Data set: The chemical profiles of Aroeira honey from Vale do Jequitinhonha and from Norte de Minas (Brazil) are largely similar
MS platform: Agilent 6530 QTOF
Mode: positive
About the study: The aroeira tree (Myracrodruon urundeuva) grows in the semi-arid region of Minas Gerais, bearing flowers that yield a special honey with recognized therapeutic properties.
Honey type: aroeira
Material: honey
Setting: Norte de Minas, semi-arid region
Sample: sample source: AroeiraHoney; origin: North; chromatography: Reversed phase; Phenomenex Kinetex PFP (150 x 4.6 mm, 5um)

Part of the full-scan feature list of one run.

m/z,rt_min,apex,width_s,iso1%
150.124,11.58,1.4e3,16,-
336.113,11.58,1.4e3,4,-
339.224,11.58,1.4e3,6,-
261.039,11.58,1.4e3,22,-
282.107,11.58,1.3e3,5,-
414.267,11.59,3.2e3,13,-
329.169,11.59,3.2e3,30,37
325.032,11.59,1.8e3,6,-
240.135,11.59,1.7e3,7,-
453.113,11.59,1.5e3,4,-
194.071,11.59,1.4e3,6,-
417.195,11.59,1.4e3,6,-
249.141,11.59,1.3e3,8,-
419.159,11.59,1.2e3,4,-
477.158,11.59,1.2e3,3,-
603.268,11.59,4.5e3,3,36
249.038,11.59,4.2e3,6,-
185.113,11.59,3.1e3,7,-
609.258,11.59,2.8e3,4,50
505.208,11.59,2.5e3,5,35
459.125,11.59,2.4e3,5,-
489.233,11.59,1.9e3,5,-
389.110,11.59,1.6e3,6,-
231.048,11.59,1.6e3,6,-
647.233,11.59,1.4e3,3,-
433.137,11.59,1.4e3,3,-
693.313,11.59,1.3e3,4,-
210.051,11.59,1.3e3,4,-
513.138,11.59,1.0e3,4,-
431.134,11.60,4.5e3,4,-
625.246,11.60,4.3e3,4,45
193.068,11.60,4.2e3,6,-
255.055,11.60,4.1e3,5,-
387.188,11.60,3.5e3,6,34
153.088,11.60,2.9e3,3,-
407.119,11.60,2.5e3,5,-
135.077,11.60,2.5e3,6,-
157.119,11.60,2.5e3,5,-
252.104,11.60,2.4e3,5,-
171.098,11.60,2.4e3,7,-
153.019,11.60,2.2e3,7,-
241.942,11.60,2.1e3,87,-
443.158,11.60,1.4e3,5,-
321.123,11.60,1.2e3,7,-
469.082,11.60,1.2e3,3,-
245.092,11.60,1.2e3,8,-
411.168,11.60,1.1e3,3,-
361.111,11.61,1.6e3,5,-
641.212,11.61,1.6e3,3,-
213.076,11.61,1.5e3,7,-
186.146,11.61,1.4e3,36,-
271.112,11.61,1.4e3,6,-
317.117,11.61,1.2e3,6,-
331.170,11.61,1.1e3,4,-
195.116,11.61,1.1e3,4,-
330.120,11.61,1.1e3,5,-
325.106,11.62,1.2e3,5,-
179.142,11.62,1.1e3,3,-
306.996,11.62,1.0e3,6,-
149.055,11.63,3.0e3,9,-
218.151,11.63,1.5e3,5,-
478.171,11.63,1.3e3,4,-
198.122,11.63,1.3e3,6,-
210.047,11.63,1.1e3,4,-
121.061,11.64,4.0e3,11,-
236.160,11.64,3.1e3,6,-
257.123,11.64,2.9e3,6,-
315.153,11.64,2.7e3,18,-
641.335,11.64,1.8e3,5,-
273.165,11.64,1.7e3,6,-
309.120,11.64,1.1e3,3,-
134.094,11.64,1.0e3,15,-
393.295,11.65,2.4e3,43,-
229.139,11.65,2.4e3,5,-
193.117,11.65,1.2e3,6,-
152.013,11.65,1.2e3,5,-
289.091,11.65,1.1e3,9,-
299.158,11.65,1.0e3,10,-
349.090,11.65,2.0e3,6,-
153.126,11.65,1.9e3,5,-
181.051,11.65,1.3e3,13,-
322.101,11.65,1.2e3,3,-
255.088,11.65,1.2e3,4,-
223.127,11.66,3.7e3,7,-
135.113,11.66,3.2e3,4,-
528.222,11.66,1.5e3,4,-
385.144,11.66,1.3e3,5,-
136.112,11.66,1.0e3,3,-
107.081,11.67,4.5e3,4,-
194.116,11.67,1.3e3,7,-
123.115,11.67,1.0e3,4,-
317.115,11.67,1.0e3,5,-
224.139,11.68,4.2e3,21,-
191.101,11.68,2.5e3,9,-
195.088,11.68,2.4e3,6,-
149.091,11.68,1.2e3,3,-
351.133,11.68,1.1e3,9,-
227.122,11.69,3.1e3,8,-
217.078,11.69,1.8e3,6,-
133.097,11.69,1.7e3,18,-
407.191,11.69,1.4e3,4,-
109.025,11.69,1.2e3,7,-
261.125,11.69,1.1e3,3,-
537.251,11.70,3.5e3,4,-
337.115,11.70,2.8e3,5,-
308.086,11.70,2.3e3,6,-
407.124,11.70,1.1e3,4,-
297.236,11.70,3.1e3,17,22
243.117,11.70,2.5e3,6,-
427.100,11.70,2.0e3,7,-
149.058,11.70,1.9e3,6,-
265.098,11.70,1.6e3,16,-
116.973,11.70,1.3e3,24,-
213.074,11.70,1.3e3,5,-
281.043,11.70,1.3e3,6,-
280.147,11.70,1.3e3,4,-
295.156,11.70,1.1e3,11,-
261.101,11.71,2.2e3,5,-
279.156,11.71,1.6e3,29,-
286.140,11.71,1.4e3,4,-
271.113,11.71,1.3e3,9,-
111.087,11.71,1.1e3,4,-
406.215,11.72,3.3e3,4,42
318.117,11.72,1.9e3,4,-
232.130,11.73,3.4e3,37,-
353.096,11.73,2.1e3,5,-
241.118,11.73,2.0e3,6,-
129.100,11.73,1.8e3,7,-
281.096,11.73,1.6e3,13,-
414.194,11.73,1.6e3,5,-
313.165,11.73,1.5e3,4,-
389.146,11.73,1.2e3,8,-
432.184,11.74,1.6e3,6,-
334.142,11.75,3.1e3,5,-
375.191,11.75,1.4e3,3,-
283.092,11.75,1.2e3,5,-
383.123,11.75,1.2e3,3,-
161.091,11.75,1.1e3,5,-
450.206,11.75,1.0e3,8,-
130.062,11.75,4.0e3,4,-
333.151,11.75,3.7e3,5,-
240.941,11.75,2.7e3,136,-
410.149,11.75,2.4e3,4,45
136.108,11.75,1.5e3,24,-
170.993,11.75,1.2e3,24,-
368.064,11.75,1.1e3,7,-
207.134,11.75,1.0e3,5,-
123.096,11.76,3.6e3,60,-
247.127,11.76,3.5e3,5,-
268.062,11.76,2.3e3,17,-
307.104,11.76,1.8e3,5,-
150.124,11.76,1.4e3,5,-
317.120,11.76,1.4e3,4,-
287.144,11.76,1.2e3,9,-
105.030,11.76,1.1e3,7,-
239.121,11.76,1.0e3,5,-
127.070,11.77,1.3e3,36,-
147.077,11.77,1.0e3,17,-
223.092,11.77,1.0e3,5,-
331.167,11.78,1.5e3,11,-
249.103,11.78,1.3e3,7,-
379.277,11.78,1.2e3,18,-
179.066,11.78,1.2e3,18,-
348.119,11.79,1.8e3,11,-
344.144,11.79,1.8e3,5,-
123.113,11.79,1.5e3,26,-
142.119,11.79,1.4e3,7,-
251.122,11.79,1.4e3,10,-
312.120,11.79,1.2e3,14,-
193.070,11.79,1.1e3,6,-
235.059,11.80,2.3e3,5,-
386.108,11.80,1.8e3,3,-
279.116,11.80,1.5e3,6,-
323.135,11.80,1.4e3,3,-
289.151,11.80,1.2e3,6,-
269.130,11.80,1.2e3,4,-
217.049,11.81,3.4e3,5,-
249.038,11.81,3.0e3,6,-
359.018,11.81,3.0e3,3,-
427.098,11.81,2.1e3,16,-
105.040,11.81,1.7e3,4,-
108.052,11.81,1.5e3,5,-
363.165,11.81,1.4e3,4,-
361.216,11.81,1.3e3,8,-
307.109,11.81,1.1e3,22,-
401.085,11.81,1.1e3,2,-
175.021,11.81,4.3e3,4,-
363.117,11.81,3.9e3,4,35
232.026,11.81,3.8e3,5,-
107.046,11.81,3.8e3,5,-
194.971,11.81,3.4e3,5,-
469.152,11.81,3.3e3,4,35
365.029,11.81,3.1e3,3,-
371.059,11.81,2.9e3,4,-
211.080,11.81,2.8e3,7,-
233.070,11.81,2.5e3,8,-
194.991,11.81,2.5e3,5,-
248.959,11.81,2.1e3,4,-
331.107,11.81,2.1e3,10,-
402.084,11.81,2.0e3,4,-
384.073,11.81,1.8e3,3,-
218.046,11.81,1.7e3,5,-
235.055,11.81,1.7e3,7,-
359.100,11.81,1.5e3,4,-
306.097,11.81,1.5e3,5,-
197.114,11.81,1.4e3,5,-
105.042,11.81,1.4e3,4,-
427.136,11.81,1.4e3,6,-
387.108,11.81,1.3e3,4,-
136.076,11.81,1.2e3,7,-
313.172,11.81,1.2e3,12,-
272.999,11.81,1.2e3,3,-
480.120,11.81,1.2e3,3,-
389.200,11.81,1.2e3,3,-
354.170,11.81,1.2e3,2,-
211.127,11.81,1.2e3,6,-
362.096,11.81,1.1e3,6,-
332.115,11.81,1.0e3,4,-
368.095,11.82,4.0e3,4,-
148.110,11.82,3.8e3,82,-
262.235,11.82,3.7e3,4,-
237.107,11.82,3.6e3,4,-
288.976,11.82,2.3e3,5,-
479.116,11.82,1.9e3,3,-
369.097,11.82,1.8e3,3,-
123.078,11.82,1.7e3,7,-
270.114,11.82,1.7e3,4,-
355.168,11.82,1.5e3,21,-
453.171,11.82,1.4e3,5,-
361.131,11.82,1.4e3,3,-
123.041,11.82,1.3e3,9,-
165.051,11.82,1.3e3,10,-
367.134,11.83,1.3e3,4,-
221.115,11.83,1.1e3,16,-
253.072,11.83,1.1e3,6,-
399.192,11.83,1.0e3,4,-
369.149,11.84,4.4e3,4,22
291.192,11.84,3.3e3,10,27
111.041,11.84,2.9e3,7,-
181.118,11.84,2.8e3,4,-
270.111,11.84,2.1e3,5,-
163.110,11.84,1.8e3,6,-
179.102,11.84,1.5e3,4,-
335.142,11.84,1.2e3,3,-
209.114,11.85,4.7e3,4,24
289.097,11.85,3.5e3,5,-
181.120,11.85,3.3e3,4,-
246.203,11.85,3.1e3,5,-
198.143,11.85,1.9e3,4,-
223.061,11.85,1.5e3,7,-
210.145,11.85,1.4e3,5,-
425.167,11.85,1.3e3,5,-
313.119,11.85,1.2e3,3,-
283.109,11.85,1.2e3,8,-
361.209,11.85,1.1e3,8,-
316.115,11.86,3.8e3,4,-
111.079,11.86,1.7e3,6,-
325.121,11.86,1.5e3,8,-
405.241,11.86,1.5e3,5,-
235.089,11.86,1.5e3,6,-
116.927,11.86,1.2e3,5,-
366.126,11.86,1.1e3,9,-
264.099,11.86,2.7e3,4,-
243.151,11.86,1.8e3,6,-
154.057,11.86,1.4e3,8,-
186.144,11.86,1.4e3,11,-
269.065,11.86,1.2e3,5,-
428.228,11.87,3.0e3,4,43
297.237,11.87,2.8e3,11,-
303.145,11.87,2.1e3,20,-
281.172,11.87,1.5e3,9,-
233.074,11.87,1.4e3,8,-
412.174,11.88,2.6e3,5,39
348.121,11.88,2.1e3,13,-
149.093,11.88,1.8e3,12,-
300.155,11.88,1.8e3,6,-
454.199,11.88,1.6e3,4,-
112.952,11.88,1.2e3,11,-
195.062,11.88,1.2e3,4,-
254.144,11.88,1.1e3,6,-
581.275,11.89,2.2e3,4,-
270.145,11.89,2.1e3,6,-
161.057,11.89,1.8e3,23,-
353.147,11.89,1.6e3,5,-
151.072,11.89,1.4e3,8,-
111.090,11.89,1.2e3,4,-
265.104,11.89,1.2e3,4,-
477.820,11.89,1.2e3,25,-
162.107,11.89,1.1e3,4,-
339.133,11.89,1.1e3,6,-
277.100,11.89,1.0e3,5,-
351.135,11.90,1.3e3,8,-
245.078,11.90,1.2e3,4,-
317.116,11.90,1.2e3,11,-
213.145,11.91,3.7e3,7,-
121.061,11.91,3.1e3,3,-
118.083,11.91,3.1e3,26,-
118.913,11.91,2.2e3,31,-
255.117,11.91,1.5e3,5,-
134.094,11.91,1.0e3,5,-
137.093,11.91,1.6e3,20,-
405.103,11.91,1.5e3,4,-
441.294,11.91,1.4e3,29,-
249.144,11.91,1.1e3,7,-
287.146,11.91,1.1e3,6,-
325.267,11.91,1.1e3,11,-
446.792,11.91,1.0e3,13,-
253.137,11.92,4.5e3,9,-
333.155,11.92,4.1e3,4,-
128.139,11.92,1.2e3,9,-
105.032,11.92,1.1e3,6,-
239.085,11.92,1.0e3,5,-
268.061,11.93,2.6e3,12,-
201.015,11.93,1.8e3,4,-
441.170,11.93,1.7e3,7,44
223.091,11.93,1.5e3,13,-
294.127,11.93,1.0e3,4,-
365.109,11.94,2.6e3,10,32
102.125,11.94,2.3e3,45,-
337.115,11.94,2.0e3,7,-
144.171,11.94,1.6e3,11,-
299.151,11.94,1.0e3,5,-
391.171,11.95,2.0e3,5,-
163.071,11.95,1.1e3,9,-
293.126,11.96,3.7e3,6,-
249.106,11.96,2.9e3,6,-
445.794,11.96,2.7e3,16,-
396.178,11.96,2.1e3,7,-
209.080,11.96,1.7e3,4,-
455.177,11.96,1.7e3,5,-
109.074,11.96,1.6e3,3,-
279.060,11.96,1.6e3,5,-
153.088,11.96,1.5e3,7,-
525.256,11.96,1.4e3,5,-
119.083,11.96,1.3e3,14,-
350.229,11.96,1.1e3,5,-
369.144,11.96,1.1e3,4,-
421.201,11.96,1.1e3,12,-
147.077,11.96,1.1e3,8,-
315.147,11.97,4.5e3,6,-
405.244,11.97,2.6e3,10,-
308.135,11.97,1.7e3,4,-
111.085,11.97,1.3e3,4,-
475.246,11.97,1.1e3,5,-
181.083,11.97,1.1e3,5,-
265.140,11.97,4.7e3,4,23
449.787,11.97,2.2e3,25,-
207.097,11.97,1.3e3,11,-
349.102,11.97,1.2e3,6,-
153.131,11.97,1.2e3,6,-
136.111,11.97,1.1e3,10,-
143.060,11.97,1.0e3,7,-
455.182,11.98,2.0e3,7,-
130.061,11.98,2.0e3,4,-
443.796,11.98,1.1e3,10,-
225.146,11.98,1.0e3,7,-
247.128,11.99,2.6e3,5,-
176.983,11.99,2.5e3,4,-
220.108,11.99,2.5e3,5,-
251.158,11.99,1.5e3,7,-
126.965,11.99,1.4e3,24,-
261.127,11.99,1.4e3,15,-
167.030,11.99,1.3e3,6,-
365.140,11.99,1.1e3,3,-
122.126,11.99,1.1e3,6,-
121.061,12.00,3.0e3,4,-
121.026,12.00,2.3e3,42,-
279.157,12.00,1.6e3,4,-
397.139,12.00,1.6e3,6,-
120.077,12.00,1.4e3,23,-
316.150,12.00,1.3e3,5,-
277.176,12.00,1.2e3,8,-
289.128,12.00,1.2e3,5,-
221.113,12.00,1.1e3,5,-
109.024,12.00,1.1e3,9,-
369.152,12.00,1.1e3,6,-
144.099,12.00,1.0e3,12,-
297.108,12.01,3.7e3,5,-
450.244,12.01,2.9e3,6,45
257.113,12.01,2.3e3,6,-
241.086,12.01,1.7e3,5,-
334.151,12.01,1.4e3,3,-
245.074,12.01,1.4e3,18,-
363.165,12.01,1.4e3,11,-
281.041,12.01,1.4e3,12,-
943.992,12.01,1.3e3,22,-
352.099,12.01,1.3e3,4,-
217.101,12.01,1.1e3,9,-
269.133,12.01,1.0e3,7,-
450.239,12.02,2.4e3,5,53
149.054,12.02,2.3e3,7,-
200.104,12.02,2.0e3,5,-
159.079,12.02,2.0e3,6,-
136.109,12.02,1.6e3,6,-
367.127,12.02,1.5e3,7,-
265.020,12.02,1.4e3,10,-
441.803,12.02,1.4e3,5,-
363.108,12.02,1.3e3,3,-
330.171,12.02,1.2e3,11,-
193.154,12.02,1.1e3,14,-
